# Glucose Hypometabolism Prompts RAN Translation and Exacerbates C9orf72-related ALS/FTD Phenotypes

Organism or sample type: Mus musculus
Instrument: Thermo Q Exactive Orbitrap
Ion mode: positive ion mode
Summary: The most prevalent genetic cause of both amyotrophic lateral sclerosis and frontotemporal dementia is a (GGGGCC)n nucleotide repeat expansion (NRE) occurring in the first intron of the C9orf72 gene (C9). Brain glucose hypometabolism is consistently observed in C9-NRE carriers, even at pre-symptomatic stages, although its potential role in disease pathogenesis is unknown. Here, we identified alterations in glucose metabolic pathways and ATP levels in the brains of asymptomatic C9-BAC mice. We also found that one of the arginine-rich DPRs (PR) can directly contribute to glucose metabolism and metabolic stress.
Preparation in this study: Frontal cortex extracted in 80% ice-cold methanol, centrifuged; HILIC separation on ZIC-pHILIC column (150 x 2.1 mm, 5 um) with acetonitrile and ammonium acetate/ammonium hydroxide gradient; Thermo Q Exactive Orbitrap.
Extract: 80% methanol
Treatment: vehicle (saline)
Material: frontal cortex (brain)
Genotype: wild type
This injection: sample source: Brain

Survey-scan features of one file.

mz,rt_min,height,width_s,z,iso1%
214.098,8.01,2.2e4,23,-,-
217.117,8.03,2.0e5,13,-,-
227.070,8.03,3.6e4,5,-,-
179.994,8.03,2.4e4,9,-,-
275.159,8.03,2.2e4,9,-,-
112.086,8.05,2.9e5,72,-,-
287.116,8.05,1.9e5,10,1,15
180.101,8.05,1.3e5,32,-,-
141.102,8.05,1.1e5,28,-,-
143.117,8.05,4.4e4,42,-,-
128.081,8.05,4.1e4,64,-,-
132.065,8.05,3.4e4,18,-,-
286.090,8.05,3.4e4,18,-,-
124.024,8.05,2.7e4,74,-,-
405.198,8.05,2.7e4,18,-,-
214.090,8.07,1.2e5,83,-,-
116.065,8.07,9.6e4,7,-,-
162.049,8.07,5.8e4,11,-,-
111.091,8.07,5.1e4,48,-,-
208.113,8.07,4.0e4,10,-,-
151.075,8.07,4.0e4,23,-,-
279.061,8.07,3.0e4,10,-,-
142.097,8.07,2.8e4,20,-,-
135.120,8.07,2.8e4,18,-,-
263.084,8.07,2.7e4,9,-,-
291.068,8.07,2.5e4,13,-,-
201.086,8.07,2.3e4,20,-,-
116.066,8.09,3.0e5,5,-,-
249.071,8.09,1.1e5,15,-,-
219.018,8.09,9.7e4,12,-,-
139.086,8.09,8.7e4,17,-,-
116.079,8.09,8.1e4,4,-,-
116.062,8.09,7.2e4,10,-,-
156.076,8.09,7.0e4,74,-,-
235.912,8.09,3.6e4,28,-,-
242.052,8.09,3.5e4,39,-,-
134.059,8.09,2.9e4,24,-,-
267.133,8.09,2.7e4,9,-,-
276.065,8.09,2.3e4,7,-,-
115.063,8.09,2.3e4,33,-,-
134.071,8.09,2.1e4,28,-,-
175.118,8.09,2.1e4,22,-,-
443.182,8.11,2.5e5,12,1,14
421.200,8.11,2.0e5,15,-,-
327.157,8.11,1.8e5,10,-,-
302.206,8.11,1.1e5,11,-,-
364.134,8.11,5.6e4,10,-,-
142.086,8.11,5.0e4,73,-,-
168.076,8.11,4.7e4,18,-,-
359.227,8.11,4.0e4,12,-,-
220.070,8.11,3.6e4,11,-,-
433.200,8.11,2.7e4,10,-,-
143.125,8.11,2.5e4,27,-,-
224.087,8.11,2.4e4,16,-,-
184.107,8.11,2.3e4,21,-,-
321.099,8.11,2.2e4,10,-,-
240.108,8.11,2.2e4,18,-,-
137.070,8.13,2.4e5,21,1,9
231.133,8.13,1.1e5,10,-,-
184.096,8.13,8.8e4,18,-,-
375.103,8.13,8.5e4,15,-,-
335.188,8.13,6.3e4,9,-,-
284.170,8.13,5.5e4,13,-,-
221.016,8.13,5.3e4,12,-,-
89.079,8.13,3.3e4,17,-,-
192.101,8.13,3.2e4,21,-,-
285.094,8.13,2.8e4,12,-,-
121.087,8.13,2.6e4,9,-,-
149.059,8.13,2.6e4,31,-,-
168.112,8.13,2.5e4,24,-,-
300.114,8.15,3.0e5,11,-,-
113.071,8.15,2.6e5,17,-,-
271.052,8.15,1.5e5,13,-,-
167.089,8.15,1.2e5,16,-,-
160.107,8.15,1.2e5,12,-,-
278.132,8.15,1.0e5,10,-,-
510.205,8.15,7.1e4,11,-,-
205.117,8.15,6.9e4,12,-,-
245.160,8.15,5.8e4,10,-,-
255.064,8.15,5.1e4,15,-,-
287.026,8.15,4.6e4,12,-,-
261.068,8.15,4.1e4,10,-,-
283.144,8.15,4.1e4,11,-,-
194.047,8.15,3.9e4,10,-,-
399.160,8.15,3.9e4,9,-,-
74.778,8.15,3.5e4,10,-,-
217.154,8.17,1.9e5,10,-,-
158.092,8.17,1.3e5,11,-,-
163.053,8.17,1.2e5,27,-,-
347.106,8.17,8.4e4,15,-,-
342.151,8.17,7.1e4,9,-,-
160.034,8.17,7.0e4,13,-,-
239.086,8.17,6.9e4,11,-,-
328.061,8.17,6.8e4,15,-,-
322.186,8.17,5.9e4,11,-,-
359.126,8.17,4.4e4,13,-,-
575.245,8.17,4.2e4,10,-,-
260.159,8.17,3.5e4,7,-,-
329.004,8.17,2.5e4,9,-,-
224.185,8.17,2.3e4,23,-,-
153.040,8.17,2.1e4,9,-,-
94.065,8.19,3.8e5,18,-,-
322.053,8.19,1.5e5,13,-,-
289.135,8.19,1.5e5,11,-,-
307.146,8.19,8.5e4,11,-,-
582.208,8.19,7.6e4,9,-,-
109.076,8.19,6.9e4,27,-,-
242.149,8.19,5.1e4,15,-,-
99.091,8.19,3.7e4,13,-,-
381.120,8.19,3.5e4,11,-,-
127.061,8.19,3.0e4,29,-,-
334.159,8.19,2.9e4,6,-,-
345.101,8.19,2.6e4,11,-,-
354.283,8.19,2.3e4,23,-,-
219.097,8.21,3.6e5,12,1,11
329.128,8.21,3.6e5,12,1,8
104.102,8.21,2.9e5,16,-,-
241.078,8.21,2.0e5,12,-,-
164.091,8.21,1.9e5,11,-,-
134.081,8.21,4.7e4,12,-,-
133.075,8.21,4.4e4,29,-,-
125.090,8.21,3.5e4,28,-,-
172.096,8.21,3.1e4,31,-,-
457.106,8.21,3.0e4,13,-,-
100.039,8.21,2.8e4,11,-,-
160.180,8.21,2.6e4,13,-,-
176.139,8.21,2.6e4,6,-,-
194.128,8.21,2.4e4,21,-,-
140.070,8.21,2.2e4,9,-,-
146.165,8.23,1.7e5,57,-,-
180.044,8.23,6.0e4,32,-,-
226.090,8.23,5.0e4,18,-,-
104.078,8.23,4.3e4,5,-,-
142.049,8.23,2.2e4,10,-,-
238.128,8.23,2.1e4,11,-,-
208.074,8.25,7.6e4,75,-,-
184.045,8.25,4.1e4,31,-,-
170.108,8.25,3.1e4,6,-,-
97.039,8.25,2.9e4,9,-,-
310.094,8.25,2.6e4,10,-,-
123.099,8.25,2.3e4,7,-,-
106.049,8.25,2.2e4,13,-,-
104.095,8.27,1.3e5,10,-,-
161.092,8.27,9.0e4,14,-,-
136.021,8.27,5.4e4,24,-,-
104.132,8.27,2.6e4,12,-,-
688.154,8.30,1.3e5,14,1,33
166.051,8.30,1.2e5,50,-,-
104.114,8.30,1.1e5,13,-,-
359.102,8.30,1.1e5,15,-,-
104.096,8.30,7.6e4,15,-,-
292.101,8.30,3.5e4,10,-,-
104.084,8.30,3.5e4,7,-,-
710.134,8.30,2.3e4,9,-,-
190.143,8.32,2.9e5,15,1,9
182.031,8.32,1.2e5,146,-,-
104.117,8.32,9.7e4,14,-,-
182.084,8.32,9.3e4,18,-,-
104.078,8.32,5.6e4,6,-,-
324.127,8.32,5.1e4,11,-,-
207.077,8.32,5.1e4,43,-,-
346.109,8.32,4.4e4,10,-,-
274.091,8.32,3.5e4,10,-,-
347.155,8.32,2.9e4,10,-,-
537.163,8.32,2.4e4,9,-,-
134.071,8.32,2.4e4,16,-,-
104.221,8.32,2.2e4,9,-,-
240.064,8.32,2.2e4,20,-,-
515.214,8.34,7.0e4,14,-,-
106.045,8.34,5.9e4,20,-,-
106.971,8.34,3.4e4,18,-,-
369.136,8.34,2.4e4,6,-,-
216.160,8.34,2.2e4,17,-,-
147.117,8.36,2.3e5,17,-,-
215.063,8.36,5.4e4,9,-,-
224.087,8.36,3.1e4,11,-,-
216.048,8.36,3.0e4,9,-,-
253.066,8.36,2.3e4,7,-,-
493.232,8.38,7.8e4,14,-,-
387.123,8.38,7.8e4,11,-,-
174.013,8.38,7.0e4,12,-,-
191.102,8.38,6.3e4,14,-,-
325.037,8.38,3.1e4,7,-,-
256.015,8.38,2.9e4,10,-,-
230.230,8.38,2.8e4,13,-,-
304.007,8.38,2.2e4,12,-,-
141.065,8.40,2.4e5,13,-,-
189.123,8.40,1.5e5,11,-,-
247.078,8.40,1.5e5,13,-,-
225.071,8.40,1.4e5,130,-,-
104.099,8.40,1.0e5,18,-,-
227.113,8.40,9.5e4,12,-,-
197.004,8.40,8.9e4,13,-,-
175.022,8.40,7.2e4,11,-,-
291.025,8.40,4.5e4,5,-,-
215.039,8.40,3.8e4,7,-,-
405.198,8.40,3.6e4,7,-,-
260.196,8.40,3.6e4,7,-,-
269.043,8.40,3.5e4,6,-,-
119.060,8.40,3.5e4,34,-,-
